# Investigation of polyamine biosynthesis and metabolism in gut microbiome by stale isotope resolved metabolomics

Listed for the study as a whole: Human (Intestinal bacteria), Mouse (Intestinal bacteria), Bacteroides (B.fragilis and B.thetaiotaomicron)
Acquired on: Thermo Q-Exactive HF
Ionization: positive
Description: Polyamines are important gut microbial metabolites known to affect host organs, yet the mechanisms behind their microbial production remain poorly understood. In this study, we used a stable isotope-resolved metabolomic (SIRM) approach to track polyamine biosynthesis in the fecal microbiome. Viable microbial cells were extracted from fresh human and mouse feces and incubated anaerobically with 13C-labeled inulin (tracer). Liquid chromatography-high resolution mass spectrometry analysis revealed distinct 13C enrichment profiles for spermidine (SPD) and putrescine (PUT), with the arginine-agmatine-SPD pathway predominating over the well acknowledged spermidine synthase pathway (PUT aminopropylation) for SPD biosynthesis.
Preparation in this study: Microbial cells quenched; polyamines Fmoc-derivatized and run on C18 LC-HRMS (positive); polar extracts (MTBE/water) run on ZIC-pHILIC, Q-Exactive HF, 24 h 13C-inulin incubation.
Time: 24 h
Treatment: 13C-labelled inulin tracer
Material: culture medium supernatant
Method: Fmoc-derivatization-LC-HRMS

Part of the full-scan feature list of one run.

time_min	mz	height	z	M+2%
4.38	136.0214	1.7e6	-	-
4.38	608.3842	8.2e5	1	-
4.39	81.0704	2.3e6	-	-
4.39	120.0809	1.5e6	1	-
4.39	549.2280	8.3e5	-	-
4.39	83.0861	7.7e5	-	-
4.40	262.0448	6.8e5	1	-
4.40	145.0758	6.6e5	-	-
4.41	132.0476	1.7e6	-	-
4.41	139.1116	1.6e6	-	-
4.41	164.0195	5.5e5	-	-
4.42	238.0562	1.8e6	-	-
4.42	114.0915	2.6e6	-	-
4.42	460.2745	1.1e6	1	-
4.43	135.0577	1.1e6	1	-
4.43	239.0596	5.1e5	-	-
4.43	412.1472	1.1e6	1	-
4.43	408.1953	6.2e5	-	-
4.43	269.1168	5.3e5	-	-
4.44	80.0500	1.2e6	-	-
4.44	146.0632	6.0e5	1	-
4.45	407.1918	3.0e6	-	-
4.45	391.1688	1.7e6	1	-
4.46	81.0704	2.4e6	-	-
4.46	213.1594	2.1e6	1	-
4.46	91.0394	1.7e6	-	-
4.46	402.1427	5.5e5	-	-
4.46	149.0447	6.4e5	-	-
4.47	136.0214	1.7e6	-	-
4.48	261.1230	6.4e5	1	-
4.48	326.7088	6.9e5	1	-
4.48	197.1282	5.5e5	-	-
4.49	87.0809	8.8e5	-	-
4.49	169.1333	6.5e5	-	-
4.49	124.1121	6.5e5	-	-
4.49	327.1446	5.6e5	1	-
4.50	79.0548	1.9e6	-	-
4.50	114.0915	2.6e6	-	-
4.51	192.0652	5.7e5	1	-
4.51	130.0651	5.3e5	1	-
4.51	294.1727	1.7e6	-	-
4.51	80.0500	1.2e6	-	-
4.51	146.0599	7.0e5	1	-
4.51	100.0760	6.9e5	-	-
4.52	136.0214	1.6e6	-	-
4.52	135.1167	1.2e6	-	-
4.52	130.0079	8.1e5	-	-
4.55	104.0499	1.9e6	-	-
4.55	101.0964	1.6e6	-	-
4.56	225.0601	5.7e5	-	-
4.56	120.0237	8.9e5	-	-
4.56	357.2350	5.4e5	2	-
4.57	504.3008	6.5e5	1	-
4.57	348.7219	6.1e5	2	-
4.58	81.0704	2.2e6	-	-
4.58	85.0653	1.0e6	-	-
4.59	407.1918	2.0e6	1	4
4.59	391.1688	9.4e5	1	-
4.59	149.0447	6.1e5	-	-
4.59	412.1472	6.1e5	1	-
4.60	130.0080	8.0e5	-	-
4.62	311.1384	2.6e6	1	-
4.63	114.0915	2.5e6	-	-
4.63	130.1539	5.3e5	-	-
4.63	79.0549	1.5e6	-	-
4.63	120.0809	1.2e6	1	-
4.64	346.1335	5.8e5	1	-
4.64	149.0447	5.1e5	-	-
4.64	246.1255	1.0e6	-	-
4.66	91.0395	1.7e6	-	-
4.66	137.1323	8.7e5	-	-
4.66	97.1015	6.5e5	-	-
4.67	136.0214	1.7e6	-	-
4.67	285.0666	1.4e6	1	15
4.67	149.0447	6.5e5	-	-
4.67	287.0733	1.4e6	1	13
4.67	102.1280	1.1e6	-	-
4.67	379.2482	5.7e5	-	-
4.68	80.0500	1.1e6	-	-
4.70	118.0322	8.3e5	-	-
4.70	251.1849	5.5e5	-	-
4.70	247.1437	1.9e6	-	-
4.70	120.0389	1.2e6	-	-
4.70	179.0635	1.2e6	1	6
4.70	548.3272	5.2e5	1	-
4.71	244.0402	2.9e6	1	14
4.71	166.0264	1.6e6	-	-
4.71	164.0196	5.5e5	-	-
4.71	130.1542	5.1e5	-	-
4.72	242.0334	9.7e5	1	-
4.72	118.0322	1.0e6	-	-
4.72	226.0296	6.0e5	1	15
4.74	81.0704	2.1e6	-	-
4.74	136.0214	1.6e6	-	-
4.74	120.0389	1.5e6	-	-
4.75	401.2615	6.5e5	2	-
4.78	81.0704	2.0e6	-	-
4.78	142.1226	9.1e5	1	-
4.78	321.0933	7.5e5	-	-
4.79	105.0008	8.6e5	-	-
4.79	109.1014	6.8e5	-	-
4.79	81.0704	2.1e6	-	-
4.79	168.9445	6.1e5	-	-
4.80	87.0445	6.3e5	-	-
4.80	217.1068	2.8e6	-	-
4.80	173.0807	7.4e5	-	-
4.82	280.1935	1.6e6	-	-
4.83	114.0915	2.5e6	-	-
4.83	130.0652	6.4e5	-	-
4.83	423.2745	6.3e5	2	-
4.83	136.0214	1.6e6	-	-
4.83	287.0481	6.5e5	1	-
4.86	104.0498	3.0e6	-	-
4.86	149.0448	5.5e5	-	-
4.86	136.0214	1.5e6	-	-
4.86	130.1540	5.9e5	-	-
4.86	228.2319	5.2e5	-	-
4.88	80.0500	1.1e6	-	-
4.88	143.0394	6.4e5	-	-
4.88	129.0547	9.1e5	1	-
4.90	81.0704	2.1e6	-	-
4.90	136.0214	1.7e6	-	-
4.90	430.1378	9.1e5	-	-
4.90	107.0858	5.0e5	-	-
4.90	321.1304	1.8e6	1	-
4.90	102.1280	1.2e6	-	-
4.90	119.0856	8.4e5	1	-
4.90	445.2876	5.7e5	2	-
4.91	147.0650	7.9e5	1	-
4.92	80.0500	1.1e6	-	-
4.92	449.3450	7.6e5	1	-
4.94	81.0704	2.1e6	-	-
4.95	114.0915	2.5e6	-	-
4.95	448.3416	2.4e6	-	-
4.95	80.0501	1.1e6	-	-
4.95	467.3009	5.9e5	2	-
4.98	369.2410	1.1e6	-	-
4.98	248.1391	9.8e5	-	-
4.98	340.2064	8.2e5	-	-
4.99	341.2097	2.8e6	-	-
4.99	149.0448	1.4e6	-	-
5.00	114.0915	2.4e6	-	-
5.00	167.0553	7.3e5	-	-
5.00	130.1543	5.6e5	-	-
5.00	489.3141	5.3e5	1	-
5.01	80.0501	1.1e6	-	-
5.02	286.1547	1.1e6	1	-
5.03	115.1119	1.0e6	-	-
5.03	279.1159	7.4e5	1	-
5.03	130.0080	7.8e5	-	-
5.04	321.1642	8.6e5	-	-
5.04	322.1676	2.7e6	-	-
5.05	234.2061	7.4e5	1	-
5.06	243.0874	1.7e6	1	-
5.06	241.9793	6.4e5	-	-
5.06	259.9899	5.0e5	1	20
5.06	120.0390	5.9e5	-	-
5.06	130.1541	5.1e5	-	-
5.07	179.1177	1.4e6	-	-
5.07	375.1546	6.2e5	1	-
5.07	114.0915	2.5e6	-	-
5.07	243.9861	8.9e5	-	-
5.08	81.0705	2.3e6	-	-
5.08	261.9966	6.9e5	-	-
5.08	266.2142	9.0e5	-	-
5.08	171.1568	7.0e5	-	-
5.09	300.2479	9.1e5	-	-
5.09	201.1949	6.2e5	-	-
5.10	248.2036	2.9e6	-	-
5.10	252.0719	1.9e6	1	9
5.10	146.0632	1.3e6	-	-
5.10	329.2825	9.5e5	-	-
5.10	247.2002	9.1e5	-	-
5.11	430.3311	2.8e6	1	6
5.11	448.3416	1.9e6	1	5
5.11	136.0215	1.7e6	-	-
5.11	254.0786	1.6e6	-	-
5.11	148.0700	9.2e5	-	-
5.12	150.0767	8.2e5	-	-
5.13	114.0915	2.5e6	-	-
5.13	256.0853	1.6e6	-	-
5.13	80.0501	1.1e6	-	-
5.16	215.1574	2.7e6	-	-
5.16	116.0528	1.7e6	-	-
5.16	132.0477	1.1e6	-	-
5.16	135.0578	7.7e5	-	-
5.17	118.0653	1.1e6	-	-
5.18	136.0215	1.9e6	-	-
5.18	130.1541	5.7e5	-	-
5.18	270.1486	5.6e5	1	-
5.18	130.0652	2.3e6	1	-
5.18	87.0809	7.4e5	-	-
5.18	87.0446	6.5e5	-	-
5.18	452.2312	6.2e5	-	-
5.18	160.0789	6.0e5	-	-
5.19	114.0915	2.6e6	-	-
5.19	108.0527	9.3e5	-	-
5.20	80.0501	1.1e6	-	-
5.20	143.1429	8.5e5	-	-
5.20	227.1751	7.5e5	1	-
5.21	149.0448	6.2e5	-	-
5.22	219.0567	5.9e5	1	-
5.23	275.1587	6.6e5	-	-
5.23	102.1280	1.1e6	-	-
5.24	104.0498	2.8e6	-	-
5.24	276.1623	2.0e6	-	-
5.26	120.0237	8.1e5	-	-
5.26	205.9939	5.3e5	-	-
5.27	205.1155	1.0e6	-	-
5.28	301.0891	6.5e5	-	-
5.28	201.1021	5.7e5	1	-
5.28	139.1116	2.0e6	1	-
5.28	80.0501	1.1e6	-	-
5.29	270.0284	2.2e6	1	12
5.29	278.1778	2.0e6	-	-
5.29	115.1119	1.0e6	-	-
5.30	121.1013	7.9e5	-	-
5.31	280.1935	2.3e6	-	-
5.31	279.1900	6.8e5	-	-
5.32	114.0915	2.7e6	-	-
5.32	277.1741	6.1e5	-	-
5.33	136.0214	1.7e6	-	-
5.34	242.0477	6.1e5	1	-
5.35	102.1280	1.1e6	-	-
5.35	244.0545	8.8e5	-	-
5.35	319.1648	8.6e5	1	-
5.35	136.0214	1.6e6	-	-
5.36	130.1549	5.7e5	-	-
5.36	274.0417	5.7e5	-	-
5.39	114.0915	2.6e6	-	-
5.39	248.0494	1.4e6	-	-
5.39	238.0651	5.9e5	-	-
5.39	266.0600	5.7e5	-	-
5.40	356.1067	1.2e6	-	-
5.41	256.0490	7.4e5	-	-
5.41	130.1539	6.2e5	-	-
5.41	260.0625	5.7e5	-	-
5.42	137.0596	1.3e6	1	-
5.42	258.0558	7.2e5	-	-
5.42	167.1177	7.9e5	1	-
5.42	433.1221	6.1e5	1	-
5.42	367.0496	5.2e5	1	-
5.43	144.0807	2.7e6	1	-
5.43	136.0214	1.6e6	-	-
5.43	274.1553	5.7e5	-	-
5.43	131.0683	5.4e5	-	-
5.43	160.0756	1.2e6	-	-
5.43	108.0527	9.5e5	-	-
5.44	162.0911	3.1e6	-	-
5.44	198.1487	1.2e6	1	6
5.44	345.2684	8.1e5	-	-
5.44	258.1516	7.8e5	-	-
5.44	373.3009	5.4e5	-	-
5.45	351.1657	5.5e5	-	-
5.46	102.1280	1.0e6	-	-
5.46	137.1323	8.3e5	-	-
5.46	268.1176	1.5e6	1	-
5.46	85.0653	9.0e5	-	-
5.47	352.1690	1.5e6	-	-
5.47	116.0528	1.7e6	-	-
5.48	136.0214	1.6e6	-	-
5.48	301.1737	5.3e5	-	-
5.48	227.1750	2.3e6	-	-
5.49	235.9865	1.3e6	1	-
5.50	300.1702	2.8e6	-	-
5.50	114.0915	2.6e6	-	-
5.50	80.0500	1.0e6	-	-
5.51	249.1415	5.0e5	-	-
5.53	80.0500	1.1e6	-	-
5.53	130.1543	6.9e5	-	-
5.54	102.1280	1.2e6	-	-
5.54	144.1382	6.6e5	-	-
5.54	259.1638	5.9e5	-	-
5.54	321.1804	1.6e6	1	-
5.54	130.1543	6.4e5	-	-
5.55	231.1690	8.1e5	-	-
5.55	130.0080	6.6e5	-	-
5.56	300.1598	7.2e5	-	-
5.56	120.0237	6.1e5	-	-
5.56	260.1672	2.1e6	-	-
5.56	136.0214	1.6e6	-	-
5.56	183.1206	8.4e5	-	-
5.57	81.0704	2.0e6	-	-
5.57	276.1711	1.6e6	-	-
5.59	323.1750	1.9e6	1	4
5.59	343.1470	2.0e6	1	6
5.59	158.0027	1.9e6	-	-
5.59	297.2200	8.3e5	-	-
5.59	372.1322	5.9e5	-	-
5.60	261.1795	9.3e5	-	-
5.60	325.1906	3.0e6	1	3
5.60	317.2219	2.4e6	1	-
5.60	289.9914	1.8e6	1	22
5.61	287.9847	1.3e6	1	17
5.61	130.1539	7.3e5	-	-
5.61	233.1846	6.6e5	-	-
5.62	149.0448	5.5e5	-	-
5.62	457.1865	1.6e6	1	-
5.62	80.0500	1.2e6	-	-
5.62	385.1445	5.2e5	-	-
5.63	386.1479	1.9e6	-	-
5.64	85.0653	8.5e5	-	-
5.64	149.0447	5.8e5	-	-
5.65	261.1594	1.4e6	1	-
5.65	331.0378	5.2e5	1	-
5.65	134.0544	5.1e5	-	-
5.66	276.0122	1.0e6	1	21
5.67	198.0074	1.6e6	1	17
5.67	150.0041	1.1e6	-	-
5.67	200.0140	2.5e6	-	-
5.67	152.0107	1.6e6	-	-
5.67	258.0016	6.4e5	1	-
5.68	120.0389	6.4e5	-	-
5.68	149.0447	5.5e5	-	-
5.69	102.1280	1.1e6	-	-
5.69	143.0394	6.6e5	-	-
5.69	388.1632	6.3e5	-	-
5.69	152.0162	5.2e5	-	-
5.70	130.1542	6.3e5	-	-
5.71	136.0214	1.8e6	-	-
5.71	102.1280	1.3e6	-	-
5.71	120.0237	6.8e5	-	-
5.71	88.1125	7.3e5	-	-
5.72	81.0704	2.1e6	-	-
5.73	285.0325	5.1e5	1	-
5.74	102.1280	1.1e6	-	-
5.75	160.0789	1.6e6	1	10
5.75	80.0500	1.2e6	-	-
5.75	130.1544	6.4e5	-	-
5.75	149.0447	5.7e5	-	-
5.76	280.1362	2.0e6	1	5
5.76	104.0499	2.0e6	-	-
5.76	114.0915	2.7e6	-	-
5.76	372.2011	6.4e5	1	-
5.76	409.3055	5.8e5	1	-
5.76	377.1701	5.6e5	1	-
5.77	364.2013	2.1e6	1	7
5.77	135.0803	7.7e5	-	-
5.78	150.0266	9.8e5	-	-
5.78	327.1433	5.8e5	1	-
5.78	104.0498	2.8e6	-	-
5.78	115.1119	1.0e6	-	-
5.80	102.1280	1.2e6	-	-
5.80	136.0214	1.7e6	-	-
5.80	130.1541	7.3e5	1	-
5.81	184.1151	1.1e6	-	-
5.82	282.1234	1.0e6	1	-
5.83	80.0501	1.1e6	-	-
5.83	115.0391	7.2e5	-	-
5.83	136.0214	1.8e6	-	-
5.83	85.0653	8.7e5	-	-
5.84	195.0803	1.4e6	1	-
5.84	135.1167	1.2e6	-	-
5.84	149.0447	5.7e5	-	-
5.84	104.0498	2.5e6	-	-
5.84	81.0704	2.1e6	-	-
5.84	165.0698	1.1e6	1	-
5.86	192.1018	6.4e5	1	-
5.87	102.1280	1.1e6	-	-
5.87	136.0214	1.6e6	-	-
5.88	114.0915	2.6e6	-	-
5.88	80.0501	1.1e6	-	-
5.89	391.1646	1.6e6	1	-
5.89	102.1280	1.1e6	-	-
5.89	130.1545	6.9e5	-	-
5.89	268.0942	6.4e5	-	-
5.90	108.0527	8.5e5	-	-
5.90	270.1010	7.2e5	1	12
5.90	104.0498	2.7e6	-	-
5.90	284.0440	1.7e6	1	-
5.90	288.0574	1.6e6	-	-
5.90	95.0859	6.2e5	-	-
5.91	136.0214	1.6e6	-	-
5.91	112.0759	1.4e6	-	-
5.92	286.0507	1.8e6	1	11
5.92	295.1438	9.9e5	-	-
5.92	259.1438	9.3e5	1	7
5.93	114.0915	2.6e6	-	-
5.93	112.0759	1.7e6	1	-
5.94	144.0807	2.9e6	1	-
5.94	130.1544	6.6e5	-	-
5.94	81.0704	2.0e6	-	-
5.94	151.1116	5.8e5	-	-
5.95	208.1330	5.1e5	1	-
5.95	83.0861	6.2e5	-	-
5.95	149.0447	5.5e5	-	-
5.96	89.0602	2.7e6	-	-
5.96	114.0916	2.4e6	-	-
5.96	202.2163	2.8e6	1	-
5.96	102.1280	1.1e6	-	-
5.98	81.0704	2.2e6	-	-
5.98	87.0809	7.8e5	-	-
5.99	130.1541	8.2e5	-	-
6.00	290.2686	2.1e6	1	-
6.00	413.1395	1.6e6	-	-
6.00	195.0803	2.3e6	1	-
6.00	309.0865	7.0e5	1	-
6.01	81.0704	2.0e6	-	-
6.01	102.1280	1.2e6	-	-
6.02	238.0859	1.5e6	1	-
